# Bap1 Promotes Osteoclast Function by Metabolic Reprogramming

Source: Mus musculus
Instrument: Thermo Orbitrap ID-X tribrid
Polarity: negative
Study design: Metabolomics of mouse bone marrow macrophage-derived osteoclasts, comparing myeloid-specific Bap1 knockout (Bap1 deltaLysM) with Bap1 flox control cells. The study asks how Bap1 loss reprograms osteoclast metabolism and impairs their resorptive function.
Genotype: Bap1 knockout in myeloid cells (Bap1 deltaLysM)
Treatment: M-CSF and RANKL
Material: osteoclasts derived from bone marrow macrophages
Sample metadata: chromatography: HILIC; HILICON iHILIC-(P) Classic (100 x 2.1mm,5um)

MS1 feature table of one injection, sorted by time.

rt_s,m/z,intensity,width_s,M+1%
150,134.050,8.5e3,11,-
150,91.040,7.2e3,52,-
150,348.013,6.4e3,13,-
150,169.849,6.3e3,23,-
150,227.961,5.2e3,43,-
150,134.051,4.7e3,13,-
150,339.122,2.6e3,32,-
150,533.190,2.1e3,7,-
150,541.172,2.0e3,7,-
150,533.183,2.0e3,7,-
150,90.002,1.3e3,18,-
150,83.014,1.3e3,22,-
151,98.025,1.8e4,34,5
151,142.917,1.4e4,29,-
151,448.038,2.8e3,16,-
151,155.108,1.9e3,65,-
151,350.111,1.4e3,11,-
151,108.020,1.3e3,38,-
153,301.057,1.1e4,14,-
153,346.015,6.9e3,13,-
153,288.072,3.6e3,14,-
153,207.961,2.2e3,27,-
153,312.095,2.1e3,16,-
153,155.035,1.6e3,33,-
155,114.936,4.3e4,22,-
155,91.040,4.1e4,13,4
155,71.014,5.6e3,20,-
155,448.043,3.6e3,16,-
155,208.119,3.5e3,14,-
155,151.061,3.3e3,20,-
155,141.020,3.0e3,7,-
155,504.138,2.9e3,29,-
155,209.960,2.9e3,25,-
155,215.971,2.3e3,9,-
155,135.066,2.0e3,18,-
155,116.960,1.9e3,49,-
155,171.848,1.8e3,18,-
155,84.028,1.5e3,67,-
155,227.129,1.2e3,54,-
155,327.114,1.2e3,11,-
157,117.036,2.5e3,11,-
159,128.039,3.6e3,25,-
159,88.988,3.2e3,40,-
159,166.051,2.5e3,40,-
159,141.092,1.5e3,34,-
159,327.309,1.3e3,34,-
160,74.025,1.9e4,9,-
160,254.882,5.6e3,56,-
160,147.030,5.6e3,20,-
160,141.020,2.7e3,11,-
160,300.040,2.4e3,14,-
160,148.061,2.3e3,20,-
160,327.998,2.0e3,11,-
160,172.098,1.5e3,20,-
162,114.936,4.2e4,15,-
162,95.980,3.4e4,40,-
162,91.030,3.0e4,75,-
162,130.931,2.6e4,18,-
162,172.958,1.1e4,49,-
162,154.947,1.1e4,106,-
162,305.018,9.8e3,16,-
162,227.970,2.7e3,47,-
162,213.186,2.6e3,42,-
162,125.024,2.0e3,60,-
162,124.052,1.9e3,70,-
162,186.114,1.8e3,83,-
162,160.949,1.8e3,41,-
162,133.066,1.7e3,52,-
162,136.991,1.5e3,18,-
162,173.957,1.5e3,16,-
162,213.113,1.4e3,47,-
162,255.241,1.3e3,11,-
164,96.977,2.0e4,18,-
164,134.894,1.4e4,7,-
164,99.926,1.3e4,49,-
164,132.929,1.2e4,54,-
164,372.106,8.2e3,11,-
164,117.929,7.9e3,76,-
164,241.217,5.2e3,90,-
164,272.883,3.7e3,27,-
164,103.004,2.5e3,101,-
164,140.035,2.5e3,54,-
164,303.233,2.3e3,16,-
164,339.200,2.1e3,20,-
164,245.093,1.8e3,40,-
164,336.327,1.8e3,79,-
164,285.271,1.6e3,42,-
164,270.102,1.6e3,16,-
164,237.092,1.3e3,16,-
166,251.079,3.6e4,13,10
166,194.906,3.6e4,18,-
166,93.009,2.7e4,14,-
166,98.025,2.1e4,54,-
166,187.097,1.9e4,7,17
166,74.025,1.8e4,16,-
166,396.073,4.7e3,13,-
166,286.068,3.6e3,15,-
166,78.959,2.1e3,9,-
166,303.083,1.9e3,11,-
168,136.892,3.6e4,5,-
